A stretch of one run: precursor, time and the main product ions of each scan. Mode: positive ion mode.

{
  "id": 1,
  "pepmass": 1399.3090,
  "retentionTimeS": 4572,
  "mz_values": [371.423, 475.501, 529.503, 643.516, 756.834, 765.049, 823.606, 953.174, 954.029, 1094.297, 1124.080, 1146.186, 1200.402, 1355.723, 1359.785, 1364.020, 1381.504, 1382.511],
  "intensity_values": [23, 17, 28, 20, 22, 47, 27, 37, 22, 36, 26, 52, 50, 40, 27, 42, 100, 28]
}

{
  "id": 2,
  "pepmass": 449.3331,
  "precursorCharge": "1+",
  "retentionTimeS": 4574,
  "mz_values": [84.983, 99.117, 141.051, 142.021, 143.047, 277.111, 289.128, 290.221, 291.195, 308.295, 309.265, 364.896, 375.338, 389.094, 391.340, 431.373, 432.382, 433.299],
  "intensity_values": [12, 12, 56, 34, 11, 7, 23, 52, 58, 18, 12, 9, 8, 10, 12, 100, 25, 10]
}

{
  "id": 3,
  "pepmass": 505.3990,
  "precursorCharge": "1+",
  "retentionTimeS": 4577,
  "mz_values": [248.262, 249.286, 343.228, 375.424, 403.362, 411.404, 418.150, 429.400, 445.456, 446.751, 447.540, 460.887, 469.514, 486.790, 487.473, 488.472, 496.871, 497.565],
  "intensity_values": [4, 4, 5, 7, 6, 6, 4, 7, 9, 11, 19, 7, 13, 8, 100, 32, 56, 15]
}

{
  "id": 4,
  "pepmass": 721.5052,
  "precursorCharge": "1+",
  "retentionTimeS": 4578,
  "mz_values": [98.974, 126.010, 157.872, 168.961, 184.073, 185.077, 246.924, 269.988, 355.337, 356.388, 357.392, 376.110, 384.757, 632.790, 657.164, 667.109],
  "intensity_values": [4, 3, 4, 3, 100, 10, 4, 4, 4, 37, 25, 3, 4, 4, 4, 4]
}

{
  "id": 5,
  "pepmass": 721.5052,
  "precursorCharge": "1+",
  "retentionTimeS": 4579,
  "mz_values": [184.061, 185.017, 356.413, 357.437, 483.291, 516.509, 569.946, 580.711, 643.743, 647.857, 661.600, 663.543, 686.646, 702.783, 703.657, 704.779, 705.656, 713.661],
  "intensity_values": [12, 2, 100, 86, 5, 2, 2, 4, 4, 2, 13, 3, 3, 7, 25, 9, 3, 3]
}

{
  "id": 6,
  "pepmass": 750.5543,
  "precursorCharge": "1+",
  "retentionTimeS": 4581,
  "mz_values": [300.289, 359.355, 361.289, 364.305, 387.371, 390.378, 392.430, 609.727, 663.781, 690.648, 693.033, 707.696, 708.608, 722.620, 723.925, 732.776, 733.811, 741.332],
  "intensity_values": [17, 11, 16, 100, 46, 68, 38, 28, 6, 11, 7, 25, 5, 5, 4, 53, 11, 6]
}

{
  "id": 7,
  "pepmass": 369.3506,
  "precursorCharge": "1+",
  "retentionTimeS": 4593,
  "mz_values": [135.031, 147.104, 149.055, 161.074, 175.151, 189.121, 203.123, 205.225, 215.109, 233.170, 243.191, 247.254, 257.173, 259.280, 273.202, 287.251, 351.371, 369.347],
  "intensity_values": [21, 22, 16, 23, 12, 34, 24, 14, 18, 30, 45, 13, 28, 24, 15, 34, 26, 100]
}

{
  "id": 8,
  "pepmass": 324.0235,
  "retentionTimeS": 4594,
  "mz_values": [164.088, 194.054, 195.062, 208.160, 222.252, 261.152, 263.215, 264.006, 265.013, 266.025, 267.186, 268.210, 279.245, 281.211, 288.315, 306.350, 307.340, 308.269],
  "intensity_values": [6, 3, 4, 4, 6, 5, 4, 73, 100, 19, 6, 4, 6, 7, 11, 82, 31, 5]
}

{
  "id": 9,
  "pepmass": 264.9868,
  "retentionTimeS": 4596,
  "mz_values": [95.085, 97.101, 109.101, 111.116, 121.101, 123.117, 135.117, 149.133, 205.973, 207.976, 221.992, 222.977, 223.978, 224.979, 247.242, 247.972, 248.974, 264.986],
  "intensity_values": [2, 3, 4, 2, 1, 2, 3, 2, 2, 2, 13, 100, 82, 41, 10, 4, 2, 79]
}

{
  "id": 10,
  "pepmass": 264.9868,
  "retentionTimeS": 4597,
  "mz_values": [81.102, 83.078, 95.105, 109.105, 127.064, 135.137, 149.139, 151.154, 165.163, 177.153, 191.232, 205.168, 209.171, 219.194, 223.153, 237.218, 247.256, 248.186],
  "intensity_values": [4, 4, 5, 4, 3, 3, 9, 4, 5, 9, 4, 6, 3, 6, 7, 4, 100, 6]
}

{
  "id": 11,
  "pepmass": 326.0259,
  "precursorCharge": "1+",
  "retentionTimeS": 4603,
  "mz_values": [123.112, 167.122, 183.121, 229.228, 233.165, 241.149, 251.041, 252.220, 265.214, 266.013, 267.016, 268.240, 280.229, 284.280, 290.353, 297.133, 308.244, 309.352],
  "intensity_values": [3, 3, 4, 3, 3, 3, 6, 5, 4, 100, 53, 4, 5, 9, 6, 4, 53, 15]
}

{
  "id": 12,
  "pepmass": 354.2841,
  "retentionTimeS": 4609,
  "mz_values": [102.979, 118.926, 125.100, 175.051, 189.156, 199.201, 239.120, 266.169, 267.180, 294.271, 295.155, 296.194, 308.265, 311.335, 318.267, 336.332, 337.327, 339.107],
  "intensity_values": [100, 3, 2, 53, 3, 2, 3, 2, 5, 7, 6, 5, 2, 2, 4, 34, 37, 2]
}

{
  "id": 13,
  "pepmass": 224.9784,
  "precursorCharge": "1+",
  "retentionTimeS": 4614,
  "mz_values": [119.119, 123.111, 124.103, 151.148, 156.193, 161.151, 165.114, 167.104, 168.053, 179.099, 181.112, 182.203, 183.066, 183.965, 189.221, 193.178, 207.150, 208.120],
  "intensity_values": [3, 5, 6, 9, 3, 3, 15, 10, 7, 20, 4, 3, 15, 4, 6, 5, 100, 25]
}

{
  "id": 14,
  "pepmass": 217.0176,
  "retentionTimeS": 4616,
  "mz_values": [107.045, 111.056, 115.033, 132.846, 141.034, 147.110, 154.992, 155.900, 157.093, 158.006, 161.130, 173.208, 181.063, 182.017, 183.078, 189.086, 199.068, 200.160],
  "intensity_values": [4, 12, 6, 4, 6, 6, 40, 5, 96, 22, 4, 64, 5, 6, 6, 4, 100, 20]
}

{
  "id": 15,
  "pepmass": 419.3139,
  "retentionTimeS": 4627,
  "mz_values": [70.968, 113.011, 127.071, 221.269, 275.080, 279.146, 293.215, 331.273, 359.249, 360.177, 361.220, 363.318, 377.112, 383.284, 391.314, 401.442, 402.300, 411.477],
  "intensity_values": [6, 9, 67, 7, 96, 8, 27, 10, 18, 10, 24, 12, 9, 11, 8, 100, 24, 6]
}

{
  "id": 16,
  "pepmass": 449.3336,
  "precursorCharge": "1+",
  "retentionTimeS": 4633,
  "mz_values": [85.068, 99.115, 122.947, 141.033, 142.127, 289.150, 290.192, 291.201, 307.664, 308.266, 309.234, 335.165, 389.266, 391.244, 393.248, 405.460, 431.377, 432.316],
  "intensity_values": [10, 6, 6, 27, 31, 13, 36, 36, 8, 13, 17, 6, 19, 16, 8, 7, 100, 25]
}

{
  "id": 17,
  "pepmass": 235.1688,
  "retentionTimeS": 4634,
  "mz_values": [111.018, 122.985, 125.065, 137.073, 138.030, 163.055, 173.052, 175.082, 177.087, 179.143, 189.197, 192.949, 194.049, 207.217, 208.214, 217.129, 218.112, 235.167],
  "intensity_values": [2, 2, 2, 2, 3, 4, 5, 22, 6, 13, 2, 100, 3, 8, 3, 34, 3, 77]
}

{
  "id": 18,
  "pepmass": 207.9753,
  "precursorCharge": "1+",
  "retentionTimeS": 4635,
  "mz_values": [107.969, 109.993, 148.113, 151.122, 166.086, 167.023, 190.159, 200.774, 207.976],
  "intensity_values": [1, 1, 2, 2, 4, 1, 1, 1, 100]
}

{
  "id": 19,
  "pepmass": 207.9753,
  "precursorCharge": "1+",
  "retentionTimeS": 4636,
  "mz_values": [71.889, 98.002, 116.042, 122.092, 125.087, 138.090, 150.028, 151.075, 152.078, 165.152, 166.094, 167.009, 179.161, 180.114, 190.107, 191.081, 192.934, 193.997],
  "intensity_values": [6, 6, 15, 3, 6, 5, 15, 5, 4, 13, 5, 5, 4, 50, 100, 49, 11, 3]
}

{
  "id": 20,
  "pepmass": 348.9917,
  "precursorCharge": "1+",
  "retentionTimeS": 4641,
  "mz_values": [123.080, 137.134, 167.900, 201.117, 204.198, 207.969, 263.758, 273.741, 276.710, 288.989, 309.039],
  "intensity_values": [81, 100, 70, 76, 95, 91, 92, 79, 79, 95, 83]
}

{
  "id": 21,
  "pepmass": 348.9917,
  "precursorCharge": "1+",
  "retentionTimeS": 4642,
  "mz_values": [123.094, 148.919, 163.020, 179.148, 191.194, 233.048, 235.155, 246.146, 277.243, 287.308, 289.274, 291.106, 303.288, 305.247, 307.175, 313.326, 331.297, 332.188],
  "intensity_values": [5, 6, 7, 6, 10, 10, 6, 8, 8, 5, 29, 12, 10, 9, 7, 12, 100, 13]
}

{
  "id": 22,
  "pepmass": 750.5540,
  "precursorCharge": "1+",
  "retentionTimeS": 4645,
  "mz_values": [221.179, 266.216, 361.290, 364.269, 365.301, 387.272, 390.292, 392.332, 604.623, 609.616, 626.807, 666.352, 690.615, 692.687, 707.554, 715.617, 732.587, 733.699],
  "intensity_values": [3, 4, 17, 100, 6, 36, 76, 12, 5, 14, 8, 5, 8, 14, 11, 3, 57, 8]
}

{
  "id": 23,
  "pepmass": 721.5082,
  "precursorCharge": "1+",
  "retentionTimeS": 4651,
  "mz_values": [183.997, 184.929, 326.259, 409.485, 479.393, 485.511, 591.765, 625.823, 661.609, 663.011, 679.681, 685.793, 703.062, 703.796, 704.699, 705.624, 709.762, 712.388],
  "intensity_values": [83, 18, 22, 17, 20, 19, 35, 17, 72, 43, 20, 19, 64, 100, 94, 20, 27, 20]
}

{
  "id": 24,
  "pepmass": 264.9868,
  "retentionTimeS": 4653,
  "mz_values": [95.085, 97.101, 109.101, 111.117, 121.101, 123.116, 135.117, 149.132, 151.148, 206.976, 221.993, 222.977, 223.978, 224.979, 247.242, 247.972, 248.972, 264.987],
  "intensity_values": [3, 3, 2, 2, 2, 2, 2, 2, 1, 1, 10, 100, 89, 39, 9, 4, 2, 84]
}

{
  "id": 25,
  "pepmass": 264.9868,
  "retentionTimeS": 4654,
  "mz_values": [95.123, 111.013, 121.110, 123.142, 125.095, 135.073, 137.095, 149.140, 163.176, 165.194, 177.216, 205.126, 207.143, 219.236, 223.105, 237.219, 247.237, 247.902],
  "intensity_values": [6, 3, 4, 5, 4, 9, 6, 11, 6, 5, 5, 6, 3, 4, 6, 5, 100, 4]
}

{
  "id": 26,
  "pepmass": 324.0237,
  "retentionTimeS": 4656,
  "mz_values": [152.199, 221.169, 238.994, 240.196, 252.227, 261.256, 263.972, 265.062, 266.051, 267.150, 278.126, 282.982, 288.292, 289.207, 296.265, 305.221, 306.250, 307.208],
  "intensity_values": [7, 3, 4, 5, 4, 7, 95, 88, 25, 7, 4, 5, 8, 4, 13, 9, 100, 31]
}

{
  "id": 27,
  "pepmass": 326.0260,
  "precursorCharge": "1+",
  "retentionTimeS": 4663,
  "mz_values": [153.110, 224.113, 241.097, 252.261, 263.264, 264.325, 265.092, 265.992, 267.010, 268.090, 280.226, 281.176, 283.935, 284.977, 291.245, 307.246, 308.249, 309.271],
  "intensity_values": [3, 3, 3, 4, 3, 4, 3, 100, 72, 6, 8, 3, 6, 3, 3, 11, 48, 19]
}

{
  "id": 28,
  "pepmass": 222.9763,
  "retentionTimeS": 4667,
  "mz_values": [122.943, 125.059, 126.134, 135.129, 139.161, 140.071, 149.033, 163.088, 165.041, 166.163, 177.137, 179.109, 181.132, 182.015, 187.162, 195.182, 205.147, 206.228],
  "intensity_values": [5, 4, 6, 8, 5, 4, 5, 14, 10, 5, 10, 6, 10, 15, 7, 15, 100, 14]
}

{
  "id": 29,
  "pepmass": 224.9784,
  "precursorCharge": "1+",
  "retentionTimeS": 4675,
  "mz_values": [83.096, 97.128, 124.140, 151.105, 165.157, 166.089, 167.165, 168.171, 169.171, 179.061, 182.168, 183.173, 184.006, 189.224, 197.208, 198.208, 207.222, 208.189],
  "intensity_values": [8, 4, 6, 7, 15, 5, 7, 8, 5, 37, 7, 15, 11, 3, 9, 5, 100, 21]
}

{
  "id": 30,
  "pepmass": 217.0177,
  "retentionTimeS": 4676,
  "mz_values": [71.989, 111.010, 115.141, 133.078, 137.112, 154.016, 155.012, 155.995, 157.036, 158.025, 173.083, 175.134, 176.041, 180.878, 181.922, 189.100, 199.104, 200.018],
  "intensity_values": [3, 7, 8, 5, 4, 4, 100, 9, 85, 38, 68, 29, 7, 7, 9, 4, 78, 6]
}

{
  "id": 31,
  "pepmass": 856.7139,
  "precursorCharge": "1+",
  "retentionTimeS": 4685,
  "mz_values": [183.953, 572.874, 574.632, 592.598, 599.792, 600.662, 716.108, 752.456, 771.105, 771.820, 772.922, 796.582, 797.618, 798.776, 820.848, 838.018, 838.871, 839.692],
  "intensity_values": [100, 4, 3, 2, 3, 2, 2, 2, 5, 2, 2, 4, 9, 6, 2, 4, 12, 5]
}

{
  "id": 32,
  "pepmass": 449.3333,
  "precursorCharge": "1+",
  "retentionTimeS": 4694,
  "mz_values": [85.079, 141.113, 142.081, 179.042, 289.260, 290.168, 291.181, 307.383, 308.249, 309.272, 389.325, 391.188, 403.348, 407.381, 414.368, 431.383, 432.460, 440.889],
  "intensity_values": [16, 38, 32, 14, 28, 55, 58, 13, 16, 21, 40, 35, 12, 17, 14, 100, 31, 12]
}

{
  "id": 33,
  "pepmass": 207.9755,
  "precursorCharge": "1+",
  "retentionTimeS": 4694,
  "mz_values": [117.131, 124.113, 148.112, 162.138, 166.087, 166.942, 169.992, 175.890, 180.140, 190.124, 207.976],
  "intensity_values": [1, 1, 2, 1, 2, 1, 1, 1, 1, 1, 100]
}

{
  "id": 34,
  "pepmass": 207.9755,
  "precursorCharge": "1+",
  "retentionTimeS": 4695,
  "mz_values": [73.077, 124.073, 125.101, 133.935, 148.116, 149.112, 150.114, 151.200, 153.169, 165.211, 166.046, 166.955, 172.195, 179.160, 180.191, 190.151, 191.191, 202.031],
  "intensity_values": [5, 24, 10, 5, 9, 8, 14, 26, 13, 8, 45, 29, 17, 12, 12, 62, 100, 7]
}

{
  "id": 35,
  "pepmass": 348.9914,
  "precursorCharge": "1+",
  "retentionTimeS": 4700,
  "mz_values": [150.943, 171.094, 177.004, 195.080, 217.263, 233.242, 237.151, 267.237, 289.246, 291.177, 303.266, 305.228, 307.183, 313.343, 321.227, 327.722, 331.195, 332.263],
  "intensity_values": [11, 9, 6, 24, 7, 6, 6, 5, 14, 18, 7, 5, 14, 13, 7, 6, 100, 17]
}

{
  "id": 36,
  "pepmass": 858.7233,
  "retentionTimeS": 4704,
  "mz_values": [183.969, 184.941, 186.165, 478.088, 529.540, 594.568, 602.540, 707.526, 717.704, 773.560, 798.906, 799.902, 800.842, 801.627, 814.234, 840.954, 841.731, 849.851],
  "intensity_values": [100, 14, 6, 5, 6, 7, 9, 7, 8, 17, 9, 16, 9, 5, 5, 17, 8, 5]
}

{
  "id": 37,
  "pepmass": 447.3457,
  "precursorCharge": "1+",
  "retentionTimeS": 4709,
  "mz_values": [83.111, 85.057, 99.061, 141.057, 148.979, 286.123, 287.284, 289.100, 307.204, 429.381, 431.198],
  "intensity_values": [1, 18, 15, 71, 5, 1, 1, 100, 29, 4, 3]
}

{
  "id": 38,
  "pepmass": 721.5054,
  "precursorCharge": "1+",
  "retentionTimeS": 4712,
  "mz_values": [184.120, 301.172, 479.241, 537.430, 580.799, 619.658, 625.075, 627.434, 636.166, 637.239, 661.507, 662.499, 663.673, 665.604, 702.824, 703.606, 704.687, 705.591],
  "intensity_values": [22, 7, 8, 10, 13, 17, 13, 7, 21, 12, 48, 9, 15, 7, 14, 100, 27, 13]
}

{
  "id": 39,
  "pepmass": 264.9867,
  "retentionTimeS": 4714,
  "mz_values": [95.085, 97.101, 109.101, 111.117, 121.101, 123.117, 135.117, 149.132, 207.004, 221.993, 222.977, 223.978, 224.979, 247.242, 247.972, 264.987],
  "intensity_values": [1, 2, 1, 1, 1, 1, 1, 1, 1, 7, 100, 77, 28, 6, 3, 79]
}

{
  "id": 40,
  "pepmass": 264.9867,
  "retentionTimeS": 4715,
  "mz_values": [80.992, 95.127, 109.117, 121.058, 123.151, 125.111, 135.121, 137.118, 149.118, 151.094, 163.159, 181.099, 191.167, 205.130, 219.266, 229.177, 247.204, 248.186],
  "intensity_values": [4, 4, 5, 4, 6, 4, 4, 5, 6, 8, 5, 7, 6, 9, 4, 6, 100, 6]
}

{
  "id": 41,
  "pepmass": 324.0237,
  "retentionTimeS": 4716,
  "mz_values": [222.976, 264.003, 264.987, 265.987],
  "intensity_values": [18, 43, 100, 3]
}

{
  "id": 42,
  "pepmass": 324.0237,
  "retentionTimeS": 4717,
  "mz_values": [180.032, 207.140, 209.084, 235.199, 236.175, 252.000, 261.154, 263.946, 264.990, 266.155, 280.260, 282.140, 283.050, 288.150, 305.266, 306.221, 307.245, 322.343],
  "intensity_values": [3, 4, 5, 6, 6, 4, 4, 70, 100, 22, 9, 3, 9, 4, 14, 58, 31, 4]
}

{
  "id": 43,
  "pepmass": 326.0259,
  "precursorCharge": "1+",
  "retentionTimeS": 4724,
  "mz_values": [98.099, 189.209, 194.103, 224.153, 238.081, 241.092, 252.121, 265.062, 265.952, 267.035, 268.042, 280.237, 284.191, 290.190, 307.203, 308.180, 309.153, 318.300],
  "intensity_values": [2, 3, 2, 4, 2, 3, 3, 4, 100, 51, 2, 2, 10, 7, 5, 40, 17, 3]
}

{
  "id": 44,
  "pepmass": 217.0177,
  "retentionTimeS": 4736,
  "mz_values": [59.076, 111.052, 128.929, 133.069, 155.018, 157.005, 157.841, 159.055, 161.104, 162.992, 171.013, 173.098, 173.841, 175.125, 180.957, 199.043, 200.044, 217.019],
  "intensity_values": [24, 6, 6, 6, 66, 100, 16, 11, 5, 5, 9, 96, 9, 9, 7, 92, 12, 71]
}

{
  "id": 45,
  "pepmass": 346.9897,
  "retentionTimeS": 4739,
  "mz_values": [167.195, 177.205, 187.092, 219.261, 229.220, 234.244, 265.203, 273.159, 276.281, 287.236, 288.218, 289.162, 303.316, 305.078, 311.298, 319.270, 329.277, 330.307],
  "intensity_values": [5, 15, 10, 6, 7, 8, 7, 9, 8, 28, 7, 13, 7, 16, 11, 6, 100, 13]
}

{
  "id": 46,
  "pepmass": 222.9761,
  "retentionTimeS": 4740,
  "mz_values": [109.053, 110.976, 113.131, 121.025, 123.132, 136.140, 149.191, 163.011, 165.137, 166.166, 167.047, 177.200, 179.180, 182.014, 195.114, 205.213, 206.208, 207.044],
  "intensity_values": [8, 6, 6, 6, 9, 6, 14, 35, 20, 12, 7, 16, 9, 22, 25, 100, 7, 12]
}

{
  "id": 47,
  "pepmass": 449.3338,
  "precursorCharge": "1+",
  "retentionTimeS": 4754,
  "mz_values": [85.060, 99.128, 140.977, 142.140, 179.074, 289.198, 290.146, 291.199, 307.111, 308.270, 309.294, 364.218, 388.819, 390.927, 407.200, 431.387, 432.395, 433.235],
  "intensity_values": [16, 12, 32, 16, 13, 11, 37, 39, 8, 9, 12, 10, 15, 30, 9, 100, 29, 12]
}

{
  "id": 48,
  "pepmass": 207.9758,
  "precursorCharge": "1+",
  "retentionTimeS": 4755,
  "mz_values": [102.072, 132.015, 141.056, 151.124, 152.121, 166.086, 171.005, 190.122, 190.158, 207.976],
  "intensity_values": [1, 1, 1, 2, 1, 3, 1, 2, 2, 100]
}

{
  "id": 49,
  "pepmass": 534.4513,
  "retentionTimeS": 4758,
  "mz_values": [352.232, 377.346, 433.353, 439.253, 449.079, 450.274, 460.333, 471.280, 473.987, 475.076, 477.079, 478.669, 498.375, 499.386, 515.988, 516.653, 517.528, 525.642],
  "intensity_values": [11, 9, 9, 10, 17, 13, 13, 11, 38, 40, 17, 12, 20, 16, 25, 97, 100, 26]
}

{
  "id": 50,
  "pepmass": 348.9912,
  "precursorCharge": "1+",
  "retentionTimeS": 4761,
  "mz_values": [134.958, 149.023, 164.980, 179.147, 187.053, 195.190, 211.220, 261.309, 264.202, 267.071, 288.234, 289.178, 291.087, 303.291, 307.212, 321.401, 331.317, 340.407],
  "intensity_values": [6, 8, 14, 7, 11, 14, 8, 13, 5, 11, 6, 27, 17, 6, 7, 10, 100, 7]
}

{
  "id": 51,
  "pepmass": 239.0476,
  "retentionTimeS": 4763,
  "mz_values": [116.968, 117.971, 118.974, 124.112, 138.000, 138.985, 156.011, 162.000, 179.027, 180.011, 180.995, 182.154, 195.035, 196.039, 196.168, 197.041, 221.203, 222.185],
  "intensity_values": [48, 16, 4, 4, 100, 5, 9, 47, 97, 7, 62, 23, 7, 38, 4, 81, 6, 7]
}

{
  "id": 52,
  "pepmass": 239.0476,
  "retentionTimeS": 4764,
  "mz_values": [111.131, 124.100, 133.031, 151.115, 163.116, 177.093, 178.095, 179.013, 179.901, 181.042, 182.162, 193.199, 195.037, 196.061, 197.037, 203.208, 221.166, 222.258],
  "intensity_values": [4, 3, 7, 4, 3, 4, 5, 100, 6, 8, 11, 4, 3, 21, 46, 3, 51, 11]
}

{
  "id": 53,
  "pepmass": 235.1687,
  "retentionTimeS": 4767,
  "mz_values": [95.082, 97.095, 120.953, 123.002, 137.132, 147.103, 151.152, 163.037, 174.996, 175.996, 177.119, 189.141, 192.069, 192.952, 193.828, 207.215, 217.110, 218.101],
  "intensity_values": [3, 2, 2, 3, 7, 4, 2, 2, 14, 4, 7, 10, 6, 100, 2, 2, 38, 7]
}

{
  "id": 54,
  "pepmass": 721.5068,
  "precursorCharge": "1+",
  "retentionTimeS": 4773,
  "mz_values": [183.982, 503.423, 527.592, 559.483, 580.538, 595.455, 636.312, 660.837, 661.505, 662.863, 663.583, 679.377, 685.430, 702.606, 703.638, 704.656, 705.506, 712.420],
  "intensity_values": [54, 14, 11, 13, 13, 13, 10, 15, 47, 22, 13, 10, 18, 24, 100, 13, 15, 23]
}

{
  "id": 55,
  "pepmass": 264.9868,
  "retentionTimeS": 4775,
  "mz_values": [95.085, 97.101, 109.101, 111.117, 121.101, 123.117, 135.117, 205.973, 207.003, 221.992, 222.977, 223.978, 224.979, 247.242, 247.972, 264.987],
  "intensity_values": [2, 2, 1, 1, 1, 1, 2, 1, 2, 7, 100, 76, 26, 6, 2, 84]
}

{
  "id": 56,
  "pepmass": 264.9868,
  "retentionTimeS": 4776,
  "mz_values": [81.076, 109.096, 123.056, 135.114, 137.075, 149.170, 151.167, 163.178, 165.174, 181.072, 205.136, 207.090, 209.216, 219.048, 222.161, 223.100, 247.220, 248.133],
  "intensity_values": [3, 4, 3, 5, 8, 4, 9, 7, 4, 4, 9, 6, 5, 8, 3, 4, 100, 8]
}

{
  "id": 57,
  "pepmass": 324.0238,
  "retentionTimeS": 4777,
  "mz_values": [222.976, 264.003, 264.987, 265.989],
  "intensity_values": [17, 44, 100, 5]
}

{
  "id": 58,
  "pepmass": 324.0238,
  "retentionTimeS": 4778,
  "mz_values": [123.057, 125.057, 180.047, 246.177, 264.039, 264.987, 266.084, 267.204, 278.288, 279.256, 282.184, 282.969, 289.179, 296.182, 305.378, 306.272, 307.229, 308.251],
  "intensity_values": [5, 6, 9, 6, 100, 97, 24, 7, 8, 5, 8, 6, 5, 5, 16, 61, 27, 5]
}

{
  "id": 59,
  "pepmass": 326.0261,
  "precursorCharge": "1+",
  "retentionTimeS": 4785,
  "mz_values": [154.084, 209.184, 224.102, 238.125, 239.182, 248.281, 252.258, 265.056, 265.986, 267.004, 268.146, 282.159, 284.181, 285.067, 290.328, 291.304, 308.280, 309.199],
  "intensity_values": [3, 4, 3, 3, 3, 3, 8, 5, 100, 56, 6, 3, 6, 3, 3, 3, 34, 14]
}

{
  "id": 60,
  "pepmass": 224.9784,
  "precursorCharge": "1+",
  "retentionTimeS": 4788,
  "mz_values": [58.045, 124.065, 138.133, 138.969, 164.991, 166.039, 167.087, 168.169, 179.152, 182.230, 183.106, 183.996, 189.217, 191.103, 193.199, 197.156, 207.179, 209.136],
  "intensity_values": [3, 4, 4, 3, 19, 8, 10, 10, 15, 10, 15, 10, 13, 3, 5, 4, 100, 4]
}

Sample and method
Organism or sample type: Homo sapiens
Acquired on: LTQ Orbitrap Velos
Run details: treatment: MERS-CoV expressing RFP infection; time: 3 hours; method: lipidomics, positive mode; material: Calu-3 2B4 cells
Study: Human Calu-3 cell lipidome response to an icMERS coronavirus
